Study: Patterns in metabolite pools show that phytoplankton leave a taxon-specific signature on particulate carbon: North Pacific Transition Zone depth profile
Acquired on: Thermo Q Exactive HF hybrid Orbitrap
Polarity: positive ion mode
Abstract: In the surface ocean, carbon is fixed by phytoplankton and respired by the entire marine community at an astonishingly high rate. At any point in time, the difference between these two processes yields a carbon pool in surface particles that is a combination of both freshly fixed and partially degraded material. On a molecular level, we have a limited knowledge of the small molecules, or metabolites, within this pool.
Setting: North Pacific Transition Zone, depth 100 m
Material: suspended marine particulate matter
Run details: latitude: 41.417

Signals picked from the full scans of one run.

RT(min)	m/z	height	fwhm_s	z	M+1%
19.23	339.870	3.6e4	101	-	-
19.25	260.983	2.8e4	90	-	-
19.25	340.904	2.6e4	97	-	-
19.28	180.894	5.2e4	74	-	-
19.30	391.973	3.6e4	57	-	-
19.31	204.913	1.1e5	173	-	-
19.31	304.860	8.0e4	143	-	-
19.36	213.094	5.1e4	27	-	-
19.38	426.801	2.7e4	14	-	-
19.41	274.959	7.1e4	12	-	-
19.41	495.958	2.8e4	38	-	-
19.41	347.879	2.5e4	10	-	-
19.41	363.844	2.5e4	8	-	-
19.42	360.906	6.7e4	109	-	-
19.42	325.897	5.6e4	13	-	-
19.42	461.811	2.6e4	12	-	-
19.44	306.852	7.4e4	17	-	-
19.44	382.888	5.1e4	13	-	-
19.44	307.946	3.2e4	12	-	-
19.45	279.915	6.3e4	14	-	-
19.45	323.941	3.3e4	15	-	-
19.45	84.045	2.4e4	7	-	-
19.49	89.108	2.7e4	161	-	-
19.52	183.102	2.9e4	473	-	-
19.56	291.069	1.0e5	139	-	-
19.56	236.073	4.3e4	212	-	-
19.56	150.091	2.4e4	36	-	-
19.60	313.996	3.9e4	217	-	-
19.63	129.077	3.0e4	181	-	-
19.63	180.982	2.9e4	136	-	-
19.64	431.966	2.4e4	48	-	-
19.64	132.077	2.4e4	72	-	-
19.67	188.948	3.2e4	144	-	-
19.69	344.853	2.6e4	148	-	-
19.70	84.045	2.3e4	11	-	-
19.77	154.990	2.3e4	107	-	-
19.85	84.045	2.7e4	19	-	-
19.88	155.082	2.5e4	159	-	-
19.99	159.044	3.1e4	147	-	-
19.99	335.978	2.7e4	147	-	-
20.00	200.968	3.4e4	148	-	-
20.05	141.983	2.8e4	158	-	-
20.05	326.852	2.3e4	24	-	-
20.08	186.953	7.0e4	258	-	-
20.08	337.899	3.7e4	13	-	-
20.10	143.011	4.8e4	213	-	-
20.15	84.045	2.6e4	4	-	-
20.21	84.045	2.3e4	8	-	-
20.23	214.100	6.0e4	16	-	-
20.26	306.953	3.0e4	126	-	-
20.26	180.940	2.3e4	24	-	-
20.27	210.930	3.2e4	119	-	-
20.30	60.064	3.2e4	84	-	-
20.43	208.934	6.1e4	145	-	-
20.43	221.898	5.6e4	257	-	-
20.45	164.067	8.7e4	253	-	-
20.46	198.011	3.2e4	228	-	-
20.46	221.922	2.4e4	134	-	-
20.46	401.248	2.3e4	64	-	-
20.48	181.026	3.2e4	128	-	-
20.48	166.050	2.4e4	138	-	-
20.49	213.094	4.2e4	7	-	-
20.49	88.087	2.4e4	81	-	-
20.49	84.045	2.4e4	15	-	-
20.51	208.039	2.7e4	182	-	-
20.51	85.085	2.4e4	103	-	-
20.57	212.986	8.0e4	137	-	-
20.57	214.100	6.9e4	43	-	-
20.57	120.982	2.6e4	236	-	-
20.57	312.910	2.5e4	42	-	-
20.59	157.029	6.4e4	189	-	-
20.59	145.076	2.3e4	44	-	-
20.60	218.984	4.6e4	134	-	-
20.60	120.973	2.3e4	131	-	-
20.62	171.960	5.9e4	141	-	-
20.68	212.033	9.5e4	137	-	-
20.68	140.021	9.2e4	263	-	-
20.68	152.071	2.3e4	199	-	-
20.70	211.952	5.6e4	108	-	-
20.74	126.077	2.4e4	48	-	-
20.78	277.924	4.3e4	106	-	-
20.79	166.975	5.4e4	142	-	-
20.79	344.956	2.4e4	42	-	-
20.79	245.096	2.3e4	15	-	-
20.81	181.048	3.0e4	306	-	-
20.85	304.937	1.1e5	138	-	-
20.85	256.059	7.6e4	147	-	-
20.85	274.936	2.4e4	17	-	-
20.88	222.950	2.3e4	140	-	-
20.95	122.007	2.4e4	124	-	-
20.96	96.958	1.2e5	142	-	-
20.96	205.971	2.8e4	106	-	-
20.98	217.950	6.0e4	94	-	-
20.98	141.051	2.5e4	180	-	-
21.06	239.932	5.7e4	131	-	-
21.11	213.094	3.9e4	34	-	-
21.11	294.952	3.7e4	142	-	-
21.11	170.925	2.6e4	102	-	-
21.12	290.035	1.2e5	130	-	-
21.12	75.100	1.0e5	423	-	-
